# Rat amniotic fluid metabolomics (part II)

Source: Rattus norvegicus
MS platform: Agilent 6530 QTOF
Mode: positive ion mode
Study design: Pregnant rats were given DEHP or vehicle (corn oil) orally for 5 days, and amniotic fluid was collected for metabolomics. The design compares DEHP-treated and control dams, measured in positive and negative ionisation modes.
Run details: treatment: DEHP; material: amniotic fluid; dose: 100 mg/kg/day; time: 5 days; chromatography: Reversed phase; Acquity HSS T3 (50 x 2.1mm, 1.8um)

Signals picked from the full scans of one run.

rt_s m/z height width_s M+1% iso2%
1394 413.168 2.8e3 4 - -
1394 643.434 2.6e3 3 - -
1394 351.133 1.8e3 3 - -
1394 440.267 9.0e3 3 - -
1394 759.626 5.3e3 3 - -
1394 412.265 4.9e3 3 - -
1394 344.350 4.3e3 2 - -
1394 777.599 3.8e3 3 - -
1394 707.331 3.7e3 6 49 -
1394 419.287 3.5e3 3 - -
1394 525.982 3.4e3 2 - -
1394 681.682 3.3e3 2 51 -
1394 465.293 2.4e3 5 - -
1394 511.296 2.3e3 3 - -
1395 442.267 4.1e3 3 - -
1395 603.361 3.0e3 3 - -
1395 438.268 2.2e3 4 - -
1395 414.259 2.0e3 5 - -
1395 399.258 5.8e3 3 33 -
1395 200.134 3.8e3 8 - -
1395 240.627 2.5e3 3 - -
1395 417.236 1.8e3 3 - -
1396 582.402 5.0e3 4 59 -
1396 200.132 3.9e3 5 - -
1396 407.321 2.4e3 5 - -
1396 571.410 2.2e3 5 67 -
1396 290.930 2.1e3 6 - -
1397 117.957 2.2e3 5 - -
1397 191.021 2.1e3 30 - -
1397 377.306 2.0e3 7 - -
1397 345.280 8.4e3 3 - -
1397 144.978 5.3e3 4 - -
1397 365.264 2.7e3 3 - -
1397 205.987 2.4e3 23 - -
1397 304.939 2.0e3 13 - -
1397 178.954 1.8e3 3 - -
1398 686.448 3.7e3 3 70 -
1398 708.464 2.5e3 3 - -
1398 337.244 2.3e3 4 - -
1398 157.084 1.8e3 6 - -
1399 642.423 8.7e3 3 64 -
1399 664.438 5.0e3 3 80 -
1399 433.939 2.3e3 3 - -
1399 673.410 1.9e3 3 71 -
1399 651.394 3.2e3 4 56 -
1399 271.262 1.8e3 3 - -
1400 196.136 8.9e3 3 26 -
1400 290.237 7.8e3 2 42 -
1400 220.647 4.2e3 19 - -
1400 629.385 3.7e3 4 63 -
1400 310.751 2.9e3 3 - -
1400 404.589 2.7e3 4 71 -
1400 419.282 2.4e3 3 - -
1400 343.196 2.2e3 29 - -
1400 365.260 1.9e3 4 - -
1400 451.158 1.9e3 14 - -
1400 389.913 2.8e3 3 - -
1401 607.372 6.1e3 4 55 -
1401 411.325 4.2e3 2 - -
1401 453.334 3.8e3 9 - -
1401 551.886 2.6e3 3 73 -
1401 573.902 2.3e3 4 - -
1401 221.147 2.2e3 21 - -
1401 375.571 1.8e3 4 - -
1401 551.364 1.8e3 4 - -
1401 585.357 6.1e3 4 62 -
1401 423.258 3.2e3 3 - -
1401 529.872 2.2e3 4 - -
1401 354.373 1.8e3 2 - -
1402 563.345 7.9e3 3 59 -
1402 541.332 7.1e3 3 70 -
1402 611.423 4.9e3 5 71 -
1402 395.224 3.0e3 35 - -
1402 997.705 2.8e3 4 52 -
1402 507.860 2.7e3 2 - -
1402 360.561 2.6e3 2 64 -
1402 507.337 2.5e3 4 - -
1402 600.440 2.3e3 5 37 -
1402 376.349 2.3e3 3 - -
1402 519.320 7.5e3 3 55 -
1402 337.237 1.9e3 4 - -
1403 466.821 5.7e3 3 - -
1403 425.258 1.9e3 7 - -
1403 465.372 7.8e3 3 - -
1403 497.308 5.2e3 4 59 -
1403 909.651 3.2e3 4 63 -
1403 486.358 2.8e3 4 - -
1404 444.307 6.5e3 3 53 -
1404 475.292 3.9e3 3 - -
1404 865.625 3.7e3 3 61 -
1404 128.982 2.3e3 14 - -
1404 597.389 2.3e3 6 - -
1404 821.598 3.8e3 3 46 -
1404 571.399 2.6e3 3 - -
1404 455.339 2.1e3 4 - -
1404 86.959 1.8e3 123 - -
1405 777.568 5.3e3 3 - -
1405 733.543 4.8e3 3 49 -
1405 97.971 2.1e3 18 - -
1405 133.971 1.9e3 19 - -
